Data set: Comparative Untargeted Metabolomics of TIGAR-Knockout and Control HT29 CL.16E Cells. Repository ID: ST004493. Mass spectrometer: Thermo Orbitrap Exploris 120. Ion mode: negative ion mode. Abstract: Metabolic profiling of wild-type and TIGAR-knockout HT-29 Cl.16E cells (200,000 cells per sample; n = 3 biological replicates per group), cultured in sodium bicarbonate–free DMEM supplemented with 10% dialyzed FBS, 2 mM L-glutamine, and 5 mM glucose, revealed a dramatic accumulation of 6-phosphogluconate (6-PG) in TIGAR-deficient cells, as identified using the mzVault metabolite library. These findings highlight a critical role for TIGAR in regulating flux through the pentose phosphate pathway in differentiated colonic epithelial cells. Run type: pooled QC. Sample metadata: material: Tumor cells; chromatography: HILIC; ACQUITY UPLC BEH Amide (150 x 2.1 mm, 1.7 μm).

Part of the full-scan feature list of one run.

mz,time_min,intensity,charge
116.9286,7.03,2.2e6,-
174.9469,7.04,5.0e6,-
195.9058,7.04,2.0e6,-
87.0087,7.04,5.3e5,-
172.9579,7.04,5.2e6,-
137.9406,7.04,1.2e6,-
192.9114,7.04,7.5e5,-
292.8915,7.06,1.3e6,-
135.9451,7.07,2.9e6,-
116.9286,7.07,2.4e6,-
95.9802,7.07,1.6e6,-
164.9550,7.07,2.7e6,-
112.9611,7.07,1.7e6,-
232.9247,7.09,2.9e6,-
173.9575,7.09,8.1e5,1
256.9611,7.09,6.2e5,-
178.9837,7.09,9.9e5,-
155.9470,7.09,8.3e5,-
166.9837,7.09,6.3e5,-
174.9548,7.09,6.0e5,-
156.9442,7.09,5.7e5,-
196.9943,7.10,3.2e6,1
398.1232,7.10,5.4e5,1
178.9838,7.11,1.1e6,-
72.9697,7.11,6.9e5,-
221.0307,7.11,1.4e6,-
112.0517,7.12,1.3e6,1
112.9611,7.12,1.7e6,-
72.9697,7.13,1.7e6,-
154.0622,7.14,1.3e6,1
134.0472,7.14,9.7e5,1
172.9260,7.15,5.9e5,-
116.9596,7.15,4.2e6,-
154.9155,7.15,3.2e6,-
112.9611,7.16,1.7e6,-
72.9697,7.16,2.9e6,-
172.9260,7.17,1.1e6,-
198.9052,7.17,9.1e5,-
112.9611,7.20,1.8e6,-
95.9802,7.20,9.3e5,-
156.9135,7.20,9.2e5,-
97.9838,7.20,8.2e5,-
134.0472,7.21,7.2e5,-
160.9494,7.21,2.4e6,-
294.8850,7.21,5.4e5,-
183.9675,7.22,1.5e6,-
150.9471,7.22,5.7e5,-
210.8819,7.23,7.0e5,-
139.9756,7.23,1.2e6,-
72.9697,7.24,5.1e6,-
160.9494,7.24,2.6e6,-
317.8229,7.25,2.9e6,-
455.7347,7.25,2.4e6,-
373.7888,7.25,2.3e6,-
457.7327,7.25,9.4e5,-
375.7868,7.25,8.6e5,-
319.8211,7.25,7.1e5,-
112.9611,7.25,1.8e6,-
112.0517,7.25,1.3e6,-
240.8574,7.25,1.0e6,-
320.8226,7.25,8.7e5,-
376.7708,7.25,5.5e6,-
72.9697,7.25,5.3e6,-
514.6833,7.25,3.2e6,-
198.9053,7.25,1.5e6,-
272.8377,7.25,1.4e6,-
476.7273,7.25,1.1e6,-
378.7689,7.25,8.5e5,-
516.6813,7.25,8.1e5,-
338.8150,7.25,6.5e5,-
177.9314,7.25,6.3e5,-
375.7762,7.25,5.8e5,-
408.7604,7.25,5.6e5,1
458.7344,7.25,5.6e5,-
788.5095,7.25,5.5e5,-
294.8258,7.26,4.9e6,-
160.9494,7.26,2.7e6,-
392.7833,7.26,1.5e6,-
156.9135,7.26,1.4e6,-
183.9675,7.26,1.3e6,1
614.6398,7.26,1.1e6,-
328.8042,7.26,8.7e5,-
436.7734,7.26,7.9e5,-
434.7353,7.26,6.7e5,-
114.9582,7.26,6.6e5,-
593.6473,7.26,6.0e5,-
172.9260,7.26,2.4e6,-
555.6915,7.26,5.1e5,-
336.8176,7.27,2.1e6,-
270.8487,7.27,9.4e5,-
118.9577,7.27,8.4e5,-
394.7815,7.27,5.1e5,-
512.6854,7.28,6.2e6,-
474.7294,7.28,2.4e6,-
612.6418,7.28,1.9e6,1
568.6519,7.28,1.9e6,1
650.5976,7.28,1.6e6,-
574.6860,7.28,9.6e5,-
674.6421,7.28,7.6e5,-
712.5978,7.28,7.1e5,-
